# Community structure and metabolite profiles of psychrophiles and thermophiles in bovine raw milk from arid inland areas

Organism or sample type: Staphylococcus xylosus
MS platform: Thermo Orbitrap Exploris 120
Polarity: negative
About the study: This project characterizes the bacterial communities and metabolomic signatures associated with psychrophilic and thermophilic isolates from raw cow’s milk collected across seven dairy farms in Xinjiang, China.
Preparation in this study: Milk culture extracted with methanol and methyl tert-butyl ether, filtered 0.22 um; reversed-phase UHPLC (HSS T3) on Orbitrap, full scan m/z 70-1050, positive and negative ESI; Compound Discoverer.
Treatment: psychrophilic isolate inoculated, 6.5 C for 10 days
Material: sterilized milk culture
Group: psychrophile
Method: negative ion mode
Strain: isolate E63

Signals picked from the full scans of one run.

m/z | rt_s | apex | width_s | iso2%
314.0680 | 246 | 3.4e4 | 2 | -
257.1400 | 246 | 2.3e4 | 3 | -
123.9024 | 246 | 6.8e4 | 7 | -
173.0497 | 246 | 2.3e4 | 5 | -
253.1452 | 246 | 1.7e4 | 6 | -
569.2259 | 246 | 1.6e4 | 3 | -
213.1500 | 246 | 1.4e4 | 3 | -
215.1293 | 247 | 1.6e4 | 6 | -
173.0558 | 247 | 1.5e4 | 5 | -
707.3303 | 247 | 1.3e4 | 2 | -
346.0938 | 247 | 1.3e4 | 2 | -
329.0464 | 247 | 1.7e5 | 2 | -
401.0886 | 247 | 3.7e4 | 2 | -
767.3514 | 247 | 5.1e4 | 2 | -
118.9272 | 247 | 4.4e4 | 38 | -
144.9162 | 247 | 2.4e4 | 97 | -
421.0423 | 247 | 1.7e4 | 3 | -
116.9343 | 247 | 1.4e4 | 3 | -
395.0721 | 247 | 2.3e4 | 2 | -
489.1446 | 247 | 1.4e4 | 2 | -
271.1207 | 248 | 5.6e4 | 4 | -
447.1882 | 248 | 7.0e4 | 2 | -
189.0773 | 248 | 2.0e4 | 2 | -
101.0247 | 248 | 9.1e4 | 4 | -
100.9339 | 248 | 7.3e4 | 19 | -
196.0255 | 248 | 3.4e4 | 4 | -
171.0667 | 248 | 1.7e4 | 18 | -
565.0790 | 249 | 2.2e4 | 3 | -
233.0284 | 249 | 3.3e4 | 2 | -
123.9024 | 249 | 7.9e4 | 4 | -
290.8945 | 249 | 1.4e4 | 38 | -
194.9180 | 250 | 2.5e4 | 31 | -
229.1452 | 250 | 1.4e4 | 5 | -
439.0526 | 250 | 1.5e4 | 2 | -
414.2143 | 250 | 1.3e4 | 3 | -
173.0559 | 250 | 1.3e4 | 14 | -
269.1401 | 250 | 2.7e4 | 2 | -
111.0203 | 251 | 5.6e4 | 16 | -
232.9252 | 251 | 2.2e4 | 27 | -
541.1864 | 251 | 2.2e4 | 2 | -
301.2028 | 251 | 1.5e4 | 3 | -
551.2150 | 251 | 1.5e5 | 2 | 5
101.0247 | 251 | 8.4e4 | 1 | -
194.8944 | 251 | 2.1e4 | 2 | -
568.2053 | 251 | 2.0e4 | 2 | -
174.0564 | 251 | 1.7e4 | 4 | -
204.9470 | 251 | 1.6e4 | 4 | -
623.1461 | 251 | 1.5e4 | 3 | -
244.9860 | 252 | 1.5e5 | 6 | -
180.9897 | 252 | 6.2e4 | 7 | -
327.2186 | 252 | 3.9e4 | 2 | -
194.9247 | 252 | 2.0e4 | 8 | -
206.9440 | 252 | 1.5e4 | 4 | -
335.0582 | 252 | 4.2e4 | 2 | -
737.3409 | 252 | 1.9e4 | 3 | -
444.9655 | 252 | 1.7e4 | 1 | -
123.9024 | 253 | 7.0e4 | 2 | -
379.0468 | 253 | 3.9e4 | 2 | -
243.1608 | 253 | 3.0e4 | 4 | -
557.2411 | 253 | 2.0e4 | 3 | -
421.0421 | 253 | 8.5e4 | 2 | -
453.0684 | 253 | 2.1e4 | 3 | -
118.9272 | 253 | 5.2e4 | 6 | -
342.1020 | 253 | 3.1e4 | 2 | -
819.3436 | 253 | 2.1e4 | 2 | -
406.9786 | 253 | 1.8e4 | 19 | -
377.1826 | 253 | 1.7e4 | 4 | -
255.1607 | 253 | 1.4e4 | 17 | -
293.0259 | 253 | 1.4e4 | 1 | -
239.1295 | 253 | 1.6e5 | 2 | -
823.2871 | 253 | 1.1e5 | 2 | 16
741.3281 | 253 | 9.8e4 | 2 | 42
193.1003 | 253 | 6.2e4 | 2 | -
195.1394 | 253 | 5.5e4 | 2 | -
768.3470 | 253 | 5.3e4 | 2 | -
240.9947 | 253 | 2.4e4 | 2 | -
705.3511 | 253 | 2.2e4 | 2 | -
226.9665 | 253 | 2.1e4 | 12 | -
355.0199 | 253 | 1.8e4 | 25 | -
881.3147 | 253 | 1.3e4 | 2 | -
101.0247 | 254 | 9.8e4 | 2 | -
111.0203 | 254 | 6.4e4 | 2 | -
565.0793 | 254 | 3.9e4 | 2 | -
351.0408 | 254 | 2.3e4 | 26 | -
228.0671 | 254 | 2.1e4 | 2 | -
400.9993 | 254 | 2.0e4 | 19 | -
316.9086 | 254 | 1.7e4 | 3 | -
693.3514 | 254 | 7.9e4 | 3 | -
318.9055 | 254 | 2.2e4 | 2 | -
527.1789 | 254 | 1.7e4 | 3 | -
199.0980 | 254 | 1.4e4 | 13 | -
361.1661 | 255 | 3.2e4 | 3 | -
765.2819 | 255 | 1.4e4 | 2 | -
359.0413 | 255 | 2.1e4 | 2 | -
575.1790 | 255 | 1.6e4 | 3 | -
257.1765 | 255 | 2.3e4 | 4 | -
102.9339 | 255 | 2.3e4 | 25 | -
361.0359 | 256 | 6.2e4 | 2 | -
444.9798 | 256 | 1.3e4 | 4 | -
130.0877 | 256 | 7.8e4 | 48 | -
464.9482 | 256 | 2.1e4 | 27 | -
236.0967 | 257 | 6.1e4 | 3 | -
221.0824 | 257 | 3.4e4 | 3 | -
431.0993 | 257 | 1.8e4 | 2 | -
331.2499 | 257 | 1.6e4 | 3 | -
339.2294 | 257 | 1.4e5 | 2 | -
348.0122 | 257 | 1.3e4 | 10 | -
391.1770 | 257 | 6.9e4 | 2 | -
439.1552 | 257 | 2.7e4 | 2 | -
173.0497 | 257 | 1.9e4 | 4 | -
123.9024 | 258 | 7.7e4 | 12 | -
118.9272 | 258 | 5.2e4 | 5 | -
294.9829 | 258 | 3.0e4 | 2 | -
545.1677 | 258 | 2.0e4 | 3 | -
193.0912 | 258 | 1.9e4 | 2 | -
437.1823 | 258 | 1.7e4 | 2 | -
274.8911 | 258 | 1.4e4 | 4 | -
230.9867 | 258 | 3.9e4 | 3 | -
417.0031 | 258 | 2.1e4 | 25 | -
253.1452 | 258 | 8.9e4 | 2 | -
341.2453 | 258 | 3.1e4 | 2 | -
209.1551 | 259 | 3.4e4 | 2 | -
284.1874 | 259 | 2.5e4 | 2 | -
403.0469 | 259 | 1.6e4 | 2 | -
193.0871 | 259 | 1.4e4 | 2 | -
282.0779 | 259 | 1.4e4 | 2 | -
117.9290 | 260 | 1.3e5 | 1 | -
194.9108 | 260 | 3.7e4 | 3 | -
118.9272 | 260 | 3.3e4 | 2 | -
284.0571 | 260 | 2.6e4 | 2 | -
424.9892 | 260 | 1.5e4 | 9 | -
101.0247 | 260 | 1.1e5 | 9 | -
493.1154 | 260 | 1.6e4 | 2 | -
274.8911 | 260 | 1.4e4 | 3 | -
329.2341 | 261 | 1.7e5 | 3 | -
751.3567 | 261 | 5.7e4 | 2 | -
475.0894 | 261 | 5.3e4 | 2 | -
459.0844 | 261 | 4.6e4 | 2 | -
187.1343 | 261 | 1.9e4 | 4 | -
499.1366 | 261 | 1.6e4 | 2 | -
287.0553 | 261 | 1.4e4 | 2 | -
533.2253 | 262 | 6.5e4 | 2 | -
327.0518 | 262 | 2.3e4 | 2 | -
303.1456 | 263 | 1.4e5 | 2 | -
185.0823 | 263 | 8.7e4 | 2 | -
403.0710 | 263 | 3.8e4 | 2 | -
241.1450 | 263 | 2.0e4 | 3 | -
111.0091 | 263 | 1.7e4 | 2 | -
157.0873 | 263 | 2.1e4 | 3 | -
377.0675 | 263 | 1.8e4 | 2 | -
285.2078 | 264 | 1.8e5 | 2 | -
230.9867 | 264 | 2.8e4 | 5 | -
294.9829 | 264 | 2.7e4 | 4 | -
287.2235 | 264 | 2.4e4 | 2 | -
503.1567 | 264 | 2.1e4 | 3 | -
180.0318 | 264 | 1.9e4 | 4 | -
535.0685 | 264 | 7.6e4 | 2 | -
318.1719 | 264 | 1.5e4 | 2 | -
117.9289 | 265 | 1.4e5 | 1 | -
130.0876 | 265 | 8.5e4 | 4 | -
223.0616 | 265 | 1.4e4 | 4 | -
211.0468 | 265 | 1.4e4 | 8 | -
229.9689 | 266 | 1.6e5 | 2 | 30
135.0315 | 266 | 1.6e4 | 7 | -
473.1460 | 266 | 1.6e4 | 2 | -
173.0248 | 266 | 1.5e4 | 3 | -
363.0520 | 266 | 1.4e4 | 2 | -
493.2301 | 266 | 2.1e4 | 3 | -
405.9813 | 267 | 2.3e4 | 9 | -
388.9677 | 267 | 4.3e4 | 22 | -
345.0844 | 267 | 2.8e4 | 2 | -
257.1398 | 267 | 2.0e4 | 3 | -
144.0458 | 267 | 1.7e5 | 3 | -
130.0876 | 267 | 8.1e4 | 2 | -
391.0464 | 267 | 3.1e4 | 2 | -
462.0997 | 267 | 1.8e4 | 24 | -
344.2190 | 267 | 1.5e4 | 2 | -
117.9290 | 268 | 1.7e5 | 4 | -
583.3619 | 268 | 4.2e4 | 6 | -
225.1502 | 268 | 2.4e4 | 3 | -
194.9163 | 268 | 2.2e4 | 7 | -
295.1557 | 268 | 2.1e4 | 2 | -
288.0445 | 268 | 6.7e4 | 27 | -
723.3255 | 268 | 5.4e4 | 2 | -
289.0415 | 268 | 4.3e4 | 27 | -
507.2460 | 268 | 2.0e4 | 3 | -
213.1136 | 268 | 1.9e4 | 4 | -
345.0412 | 268 | 1.6e4 | 2 | -
223.0290 | 268 | 3.4e4 | 3 | -
326.0191 | 268 | 2.1e4 | 23 | -
221.0823 | 268 | 1.7e4 | 4 | -
116.9342 | 269 | 1.3e4 | 4 | -
335.0467 | 269 | 5.4e4 | 21 | -
191.0718 | 269 | 2.4e4 | 2 | -
255.0306 | 269 | 1.6e4 | 2 | -
461.0982 | 269 | 5.9e4 | 29 | -
116.0720 | 269 | 5.1e4 | 56 | -
307.1197 | 269 | 2.0e4 | 3 | -
350.0407 | 270 | 1.2e5 | 27 | -
213.0562 | 270 | 8.7e4 | 5 | -
154.9474 | 270 | 2.9e4 | 30 | -
352.0377 | 270 | 1.7e4 | 8 | -
211.1346 | 270 | 1.5e4 | 4 | -
325.0187 | 270 | 1.1e5 | 25 | -
101.0247 | 270 | 1.0e5 | 4 | -
135.0455 | 270 | 6.5e4 | 3 | -
404.9810 | 270 | 6.2e4 | 25 | -
236.9797 | 270 | 4.8e4 | 7 | -
219.9843 | 270 | 1.8e4 | 3 | -
324.0218 | 270 | 4.8e4 | 27 | -
541.2456 | 270 | 1.7e4 | 2 | -
280.9837 | 271 | 2.6e4 | 2 | -
194.9173 | 271 | 2.4e4 | 7 | -
539.1488 | 271 | 2.2e4 | 2 | -
273.0445 | 271 | 1.6e4 | 2 | -
424.9990 | 271 | 4.3e4 | 2 | -
344.9795 | 271 | 3.6e4 | 3 | -
415.0681 | 271 | 2.0e4 | 2 | -
455.1933 | 271 | 1.5e4 | 2 | -
693.3514 | 271 | 1.1e5 | 2 | 13
523.0972 | 271 | 6.2e4 | 2 | -
683.3222 | 272 | 1.8e4 | 2 | -
317.0463 | 272 | 7.0e4 | 2 | -
327.2186 | 272 | 4.4e4 | 5 | -
309.1716 | 272 | 2.4e4 | 2 | -
123.9024 | 273 | 6.5e4 | 8 | -
188.0720 | 273 | 3.3e4 | 2 | -
271.1922 | 273 | 2.3e4 | 5 | -
182.9890 | 273 | 2.2e4 | 13 | -
547.1473 | 273 | 1.7e4 | 2 | -
284.0570 | 273 | 1.7e4 | 2 | -
431.0419 | 273 | 1.4e4 | 2 | -
130.0877 | 273 | 8.7e4 | 8 | -
351.0187 | 273 | 3.0e4 | 2 | -
285.1351 | 273 | 3.0e4 | 5 | -
423.0728 | 273 | 2.6e4 | 2 | -
735.3263 | 273 | 1.3e4 | 3 | -
177.0560 | 273 | 3.5e4 | 3 | -
305.1039 | 273 | 3.2e4 | 2 | -
259.0982 | 273 | 2.6e4 | 2 | -
241.1451 | 273 | 2.3e4 | 5 | -
469.1516 | 273 | 1.4e4 | 2 | -
279.1608 | 273 | 1.4e4 | 4 | -
619.2626 | 273 | 7.8e4 | 2 | -
545.0953 | 273 | 2.4e4 | 2 | -
101.0247 | 274 | 9.8e4 | 6 | -
168.0306 | 274 | 6.8e4 | 3 | -
312.1249 | 274 | 2.0e4 | 2 | -
329.2342 | 274 | 4.1e4 | 8 | -
517.1367 | 274 | 2.3e4 | 2 | -
100.9339 | 275 | 1.4e5 | 13 | -
194.9162 | 275 | 2.7e4 | 8 | -
379.0769 | 275 | 1.6e4 | 1 | -
179.0353 | 275 | 1.6e5 | 3 | -
276.9323 | 275 | 1.5e4 | 10 | -
535.2196 | 275 | 1.4e4 | 2 | -
201.1501 | 275 | 1.3e4 | 3 | -
151.0405 | 275 | 4.5e4 | 3 | -
293.2129 | 275 | 1.5e4 | 31 | -
114.9349 | 276 | 7.3e4 | 2 | -
263.0575 | 276 | 2.0e4 | 2 | -
194.9179 | 276 | 2.5e4 | 7 | -
376.8578 | 276 | 1.8e4 | 11 | -
283.1921 | 276 | 3.4e4 | 3 | -
348.2397 | 277 | 2.8e4 | 2 | -
244.9089 | 277 | 2.0e4 | 2 | -
278.2213 | 277 | 1.3e4 | 20 | -
395.0990 | 277 | 2.8e4 | 2 | -
188.0721 | 277 | 2.4e4 | 2 | -
246.9057 | 277 | 1.6e4 | 2 | -
309.1715 | 277 | 8.5e4 | 2 | -
335.0532 | 277 | 6.9e4 | 2 | -
223.0290 | 277 | 4.3e4 | 3 | -
241.0397 | 277 | 1.5e4 | 4 | -
123.9024 | 277 | 6.7e4 | 4 | -
194.9109 | 277 | 4.9e4 | 4 | -
224.0722 | 278 | 2.2e4 | 2 | -
348.9717 | 278 | 2.1e4 | 50 | -
100.9339 | 278 | 1.5e5 | 4 | -
114.9349 | 278 | 8.9e4 | 2 | -
196.9846 | 278 | 5.0e4 | 4 | -
593.1321 | 278 | 2.0e4 | 3 | -
340.7966 | 279 | 2.3e4 | 11 | -
209.1188 | 279 | 2.1e4 | 3 | -
199.8514 | 279 | 1.8e4 | 10 | -
333.0401 | 279 | 3.8e4 | 2 | -
164.0721 | 279 | 1.5e4 | 15 | -
215.1657 | 279 | 1.4e4 | 3 | -
114.9343 | 279 | 9.9e4 | 4 | -
261.1172 | 279 | 1.8e4 | 2 | -
687.0357 | 280 | 1.5e4 | 1 | -
587.1102 | 280 | 7.0e4 | 3 | -
194.8945 | 280 | 2.4e4 | 4 | -
320.0428 | 280 | 1.8e4 | 2 | -
439.2165 | 280 | 3.1e4 | 2 | -
116.9236 | 280 | 2.1e4 | 2 | -
241.0511 | 280 | 1.7e4 | 2 | -
196.0408 | 281 | 3.0e4 | 3 | -
218.8531 | 281 | 1.4e4 | 13 | -
447.0737 | 281 | 1.3e4 | 1 | -
150.0023 | 281 | 1.7e4 | 6 | -
259.1014 | 282 | 7.5e4 | 2 | -
207.0666 | 282 | 4.1e4 | 3 | -
209.0674 | 282 | 1.3e5 | 20 | -
733.3466 | 282 | 5.4e4 | 2 | -
394.9765 | 282 | 4.0e4 | 2 | -
387.1150 | 282 | 3.7e4 | 24 | -
431.0414 | 282 | 3.7e4 | 1 | -
115.0404 | 282 | 2.7e4 | 36 | -
116.0356 | 282 | 2.4e4 | 14 | -
354.9578 | 282 | 2.1e4 | 8 | -
326.9274 | 282 | 2.0e4 | 2 | -
211.0988 | 282 | 1.9e4 | 3 | -
508.9556 | 282 | 1.7e4 | 8 | -
126.0312 | 282 | 1.6e4 | 34 | -
182.0099 | 282 | 1.6e4 | 5 | -
803.3493 | 282 | 1.7e5 | 2 | 11
129.0561 | 282 | 1.4e5 | 192 | -
437.1084 | 282 | 1.2e5 | 3 | -
422.0803 | 282 | 7.7e4 | 3 | -
689.3551 | 282 | 7.7e4 | 2 | -
111.0203 | 282 | 7.5e4 | 104 | -
397.0580 | 282 | 6.2e4 | 3 | -
128.0357 | 282 | 5.1e4 | 61 | -
242.9439 | 282 | 3.8e4 | 6 | -
825.2585 | 282 | 3.4e4 | 2 | -
353.0140 | 282 | 3.3e4 | 3 | -
245.0442 | 282 | 3.2e4 | 16 | -
409.0965 | 282 | 3.0e4 | 5 | -
542.1054 | 282 | 2.9e4 | 2 | -
838.2874 | 282 | 2.8e4 | 3 | -
369.0570 | 282 | 2.6e4 | 2 | -
163.8407 | 282 | 2.6e4 | 4 | -
533.0060 | 282 | 2.5e4 | 3 | -
839.2842 | 282 | 2.5e4 | 3 | -
165.8377 | 282 | 2.5e4 | 4 | -
382.9884 | 282 | 2.4e4 | 3 | -
575.0535 | 282 | 2.4e4 | 2 | -
726.3784 | 282 | 2.3e4 | 1 | -
313.2391 | 282 | 1.7e4 | 5 | -
271.1206 | 282 | 1.6e4 | 4 | -
462.0994 | 282 | 1.5e4 | 3 | -
983.5392 | 282 | 1.7e5 | 2 | 18
863.4090 | 282 | 1.7e5 | 2 | 21
789.2819 | 282 | 1.3e5 | 2 | 28
269.1317 | 282 | 1.2e5 | 2 | -
473.0390 | 282 | 9.2e4 | 2 | 61
165.0197 | 282 | 7.8e4 | 75 | -
515.0860 | 282 | 7.4e4 | 2 | 65
885.2695 | 282 | 7.0e4 | 2 | -
787.3256 | 282 | 6.2e4 | 3 | -
581.3571 | 282 | 5.8e4 | 3 | -
805.2972 | 282 | 5.5e4 | 2 | -
396.0617 | 282 | 4.3e4 | 2 | -
270.2080 | 282 | 3.5e4 | 3 | -
757.3422 | 282 | 2.9e4 | 3 | -
581.2297 | 282 | 2.9e4 | 2 | -
465.1285 | 282 | 2.7e4 | 3 | -
849.3422 | 282 | 2.7e4 | 2 | -
324.0221 | 282 | 2.7e4 | 3 | -
779.3508 | 282 | 2.6e4 | 2 | -
144.0669 | 282 | 2.4e4 | 8 | -
827.2592 | 282 | 2.3e4 | 2 | -
215.8773 | 282 | 2.1e4 | 5 | -
503.2509 | 282 | 2.1e4 | 3 | -
400.9989 | 282 | 1.9e4 | 3 | -
213.1500 | 282 | 1.7e4 | 15 | -
432.9759 | 282 | 1.7e4 | 8 | -
312.0955 | 282 | 1.6e4 | 5 | -
351.9581 | 282 | 1.6e4 | 2 | -
795.3172 | 282 | 1.4e4 | 1 | -
587.3604 | 283 | 1.5e5 | 2 | -
220.1464 | 283 | 1.3e5 | 2 | -
123.9024 | 283 | 9.3e4 | 22 | -
467.2292 | 283 | 7.6e4 | 3 | -
865.3196 | 283 | 7.5e4 | 2 | -
325.0186 | 283 | 7.0e4 | 3 | -
311.2234 | 283 | 6.8e4 | 3 | -
423.1344 | 283 | 6.7e4 | 2 | -
411.1126 | 283 | 6.2e4 | 2 | -
519.0699 | 283 | 4.1e4 | 3 | -
391.1073 | 283 | 3.6e4 | 3 | -
497.0753 | 283 | 3.3e4 | 3 | -
891.4042 | 283 | 3.2e4 | 2 | -
467.1419 | 283 | 3.1e4 | 3 | -
403.3075 | 283 | 3.0e4 | 2 | -
491.1223 | 283 | 2.8e4 | 1 | -
500.0573 | 283 | 2.8e4 | 3 | -
175.0502 | 283 | 2.5e4 | 7 | -
355.2243 | 283 | 2.4e4 | 2 | -
380.0331 | 283 | 2.1e4 | 3 | -
441.1060 | 283 | 2.0e4 | 3 | -
173.8290 | 283 | 2.0e4 | 2 | -
407.1574 | 283 | 1.9e4 | 3 | -
238.0838 | 283 | 1.8e4 | 6 | -
535.0024 | 283 | 1.5e4 | 2 | -
191.9468 | 283 | 1.5e4 | 20 | -
257.0699 | 283 | 1.2e5 | 26 | -
118.9272 | 283 | 7.2e4 | 30 | -
361.1638 | 283 | 7.0e4 | 3 | -
